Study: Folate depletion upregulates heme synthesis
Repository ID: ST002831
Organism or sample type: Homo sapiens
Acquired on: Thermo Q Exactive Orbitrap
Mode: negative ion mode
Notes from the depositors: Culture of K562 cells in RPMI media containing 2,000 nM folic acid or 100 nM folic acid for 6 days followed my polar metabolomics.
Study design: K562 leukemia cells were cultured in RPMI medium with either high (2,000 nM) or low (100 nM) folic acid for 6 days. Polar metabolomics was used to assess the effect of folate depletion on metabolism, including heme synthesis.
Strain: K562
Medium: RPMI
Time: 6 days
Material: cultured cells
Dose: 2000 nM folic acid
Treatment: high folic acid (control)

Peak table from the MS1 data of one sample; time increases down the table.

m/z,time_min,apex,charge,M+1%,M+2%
201.088,6.24,6.5e5,1,7,-
385.041,6.26,1.6e5,-,-,-
258.025,6.28,1.7e5,1,11,-
172.958,6.28,1.5e5,-,-,-
347.062,6.30,3.0e5,-,-,-
345.083,6.30,2.0e5,-,-,-
223.036,6.31,2.7e5,1,9,-
186.004,6.31,8.6e4,-,-,-
193.035,6.35,3.8e5,-,-,-
146.966,6.42,2.8e5,-,-,-
242.078,6.42,9.2e4,-,-,-
215.067,6.46,2.4e5,-,-,-
268.094,6.46,1.5e5,-,-,-
174.992,6.49,1.6e5,-,-,-
132.982,6.49,1.5e5,-,-,-
217.083,6.49,1.4e5,-,-,-
299.088,6.49,1.2e5,-,-,-
157.062,6.49,1.1e5,-,-,-
141.017,6.49,1.0e5,-,-,-
217.003,6.49,8.2e4,-,-,-
283.057,6.51,6.5e5,1,14,-
364.089,6.51,1.4e5,-,-,-
307.067,6.51,1.2e5,-,-,-
231.062,6.53,2.3e5,-,-,-
155.002,6.53,1.2e5,-,-,-
368.062,6.53,9.1e4,-,-,-
391.052,6.55,8.9e4,-,-,-
327.052,6.57,5.0e5,1,10,-
173.009,6.57,4.5e5,-,-,-
157.007,6.57,3.7e5,-,-,-
220.046,6.57,2.8e5,-,-,-
150.017,6.57,2.5e5,-,-,-
327.004,6.57,1.9e5,-,-,-
295.067,6.57,1.8e5,-,-,-
268.022,6.57,1.7e5,-,-,-
275.040,6.57,1.7e5,-,-,-
209.056,6.57,1.5e5,-,-,-
301.068,6.57,1.4e5,-,-,-
255.062,6.57,1.2e5,-,-,-
240.099,6.57,1.1e5,-,-,-
270.074,6.57,8.9e4,-,-,-
339.047,6.57,8.9e4,-,-,-
291.060,6.57,8.6e4,-,-,-
231.051,6.57,8.2e4,-,-,-
597.121,6.59,3.2e5,-,-,-
335.062,6.59,3.0e5,-,-,-
295.009,6.59,2.4e5,-,-,-
349.018,6.59,2.3e5,-,-,-
539.162,6.59,1.6e5,-,-,-
677.064,6.59,1.0e5,-,-,-
322.078,6.59,9.7e4,-,-,-
331.078,6.60,8.2e5,1,18,-
239.019,6.60,7.7e5,1,12,-
164.056,6.60,6.8e5,-,-,-
111.020,6.60,5.9e5,-,-,-
155.009,6.60,5.3e5,-,-,-
154.015,6.60,5.3e5,-,-,-
250.056,6.60,4.8e5,-,-,-
293.051,6.60,4.2e5,-,-,-
260.041,6.60,3.9e5,-,-,-
357.046,6.60,3.6e5,1,12,-
241.083,6.60,3.6e5,-,-,-
116.035,6.60,3.3e5,-,-,-
195.041,6.60,3.3e5,-,-,-
351.056,6.60,2.9e5,-,-,-
81.760,6.60,2.7e5,-,-,-
232.046,6.60,2.7e5,-,-,-
356.062,6.60,2.3e5,-,-,-
145.050,6.60,2.3e5,-,-,-
171.030,6.60,2.0e5,-,-,-
223.046,6.60,2.0e5,-,-,-
313.068,6.60,1.9e5,-,-,-
139.015,6.60,1.8e5,-,-,-
74.025,6.60,1.6e5,-,-,-
372.058,6.60,1.5e5,-,-,-
249.061,6.60,1.3e5,-,-,-
114.019,6.60,1.3e5,-,-,-
282.038,6.60,1.2e5,-,-,-
289.056,6.60,1.2e5,-,-,-
264.072,6.60,1.1e5,-,-,-
300.035,6.60,1.1e5,-,-,-
303.084,6.60,1.0e5,-,-,-
317.062,6.60,9.4e4,-,-,-
245.041,6.60,9.2e4,-,-,-
282.062,6.60,9.1e4,-,-,-
334.041,6.60,9.0e4,-,-,-
227.067,6.60,8.9e4,-,-,-
563.090,6.62,1.4e5,1,15,-
259.093,6.62,1.1e5,-,-,-
537.049,6.62,1.1e5,-,-,-
337.044,6.64,8.0e5,1,20,18
169.025,6.64,5.8e5,-,-,-
125.035,6.64,5.5e5,-,-,-
267.014,6.64,5.3e5,-,-,-
250.020,6.64,4.8e5,-,-,-
103.004,6.64,3.7e5,-,-,-
256.046,6.64,3.6e5,-,-,-
119.035,6.64,3.5e5,-,-,-
334.078,6.64,2.9e5,-,-,-
313.020,6.64,2.8e5,-,-,-
126.020,6.64,2.5e5,-,-,-
189.040,6.64,2.5e5,-,-,-
303.035,6.64,2.4e5,-,-,-
144.030,6.64,2.2e5,-,-,-
332.062,6.64,2.0e5,-,-,-
96.993,6.64,2.0e5,-,-,-
226.036,6.64,2.0e5,-,-,-
286.057,6.64,1.9e5,-,-,-
152.035,6.64,1.8e5,-,-,-
479.091,6.64,1.5e5,-,-,-
380.047,6.64,1.3e5,-,-,-
326.881,6.64,1.2e5,-,-,-
234.062,6.64,1.2e5,-,-,-
344.062,6.64,1.2e5,-,-,-
357.057,6.64,1.1e5,-,-,-
382.126,6.64,1.1e5,-,-,-
326.052,6.64,1.0e5,-,-,-
326.028,6.64,8.9e4,-,-,-
230.067,6.64,8.4e4,-,-,-
187.093,6.67,8.5e5,-,-,-
309.036,6.67,8.1e5,1,19,-
219.175,6.67,8.0e5,-,-,-
233.030,6.67,7.4e5,-,-,-
342.046,6.67,6.1e5,1,17,-
199.025,6.67,5.9e5,-,-,-
98.001,6.67,5.6e5,-,-,-
142.998,6.67,5.3e5,-,-,-
385.041,6.67,4.7e5,1,26,-
180.975,6.67,4.2e5,-,-,-
343.030,6.67,4.1e5,1,27,-
245.030,6.67,3.1e5,-,-,-
187.053,6.67,3.0e5,-,-,-
272.041,6.67,2.9e5,1,29,-
413.036,6.67,2.7e5,1,32,-
349.041,6.67,2.6e5,-,-,-
202.035,6.67,2.6e5,-,-,-
101.024,6.67,2.6e5,-,-,-
271.046,6.67,2.4e5,-,-,-
274.056,6.67,2.4e5,-,-,-
177.012,6.67,2.4e5,-,-,-
146.009,6.67,2.3e5,-,-,-
299.041,6.67,2.3e5,-,-,-
271.007,6.67,2.1e5,-,-,-
460.072,6.67,2.0e5,-,-,-
388.052,6.67,1.9e5,-,-,-
302.051,6.67,1.7e5,-,-,-
259.075,6.67,1.7e5,-,-,-
170.009,6.67,1.7e5,-,-,-
304.067,6.67,1.7e5,-,-,-
342.083,6.67,1.6e5,-,-,-
258.025,6.67,1.6e5,-,-,-
399.056,6.67,1.6e5,-,-,-
251.077,6.67,1.6e5,-,-,-
389.072,6.67,1.6e5,-,-,-
297.072,6.67,1.4e5,-,-,-
288.036,6.67,1.3e5,-,-,-
241.035,6.67,1.3e5,-,-,-
262.056,6.67,1.2e5,-,-,-
174.041,6.67,1.2e5,-,-,-
358.077,6.67,1.2e5,-,-,-
396.031,6.67,1.1e5,-,-,-
314.052,6.67,1.1e5,-,-,-
256.957,6.67,1.1e5,-,-,-
275.060,6.67,9.5e4,-,-,-
331.067,6.67,9.5e4,-,-,-
289.068,6.67,8.3e4,-,-,-
607.053,6.69,2.9e5,-,-,-
413.013,6.69,2.6e5,-,-,-
388.992,6.69,1.2e5,-,-,-
341.062,6.69,8.5e4,-,-,-
192.051,6.71,8.1e5,-,-,-
265.002,6.71,7.3e5,1,2,-
155.004,6.71,5.5e5,-,-,-
136.988,6.71,4.4e5,-,-,-
128.011,6.71,4.3e5,-,-,-
90.028,6.71,3.1e5,-,-,-
145.014,6.71,2.9e5,-,-,-
345.046,6.71,2.9e5,-,-,-
175.025,6.71,2.7e5,-,-,-
370.041,6.71,2.7e5,1,6,-
321.046,6.71,2.6e5,-,-,-
102.019,6.71,2.6e5,-,-,-
152.983,6.71,2.1e5,-,-,-
71.014,6.71,1.8e5,-,-,-
230.030,6.71,1.4e5,-,-,-
237.061,6.71,1.4e5,-,-,-
257.030,6.71,1.3e5,-,-,-
398.112,6.71,1.2e5,-,-,-
456.078,6.71,1.2e5,-,-,-
403.069,6.71,1.1e5,-,-,-
419.042,6.71,9.9e4,-,-,-
318.047,6.71,9.8e4,-,-,-
233.154,6.71,9.7e4,-,-,-
330.083,6.71,9.4e4,-,-,-
273.025,6.71,9.3e4,-,-,-
231.031,6.71,8.9e4,-,-,-
395.035,6.71,8.6e4,-,-,-
247.046,6.75,6.1e5,-,-,-
253.046,6.75,5.8e5,1,11,-
186.958,6.75,5.8e5,-,-,-
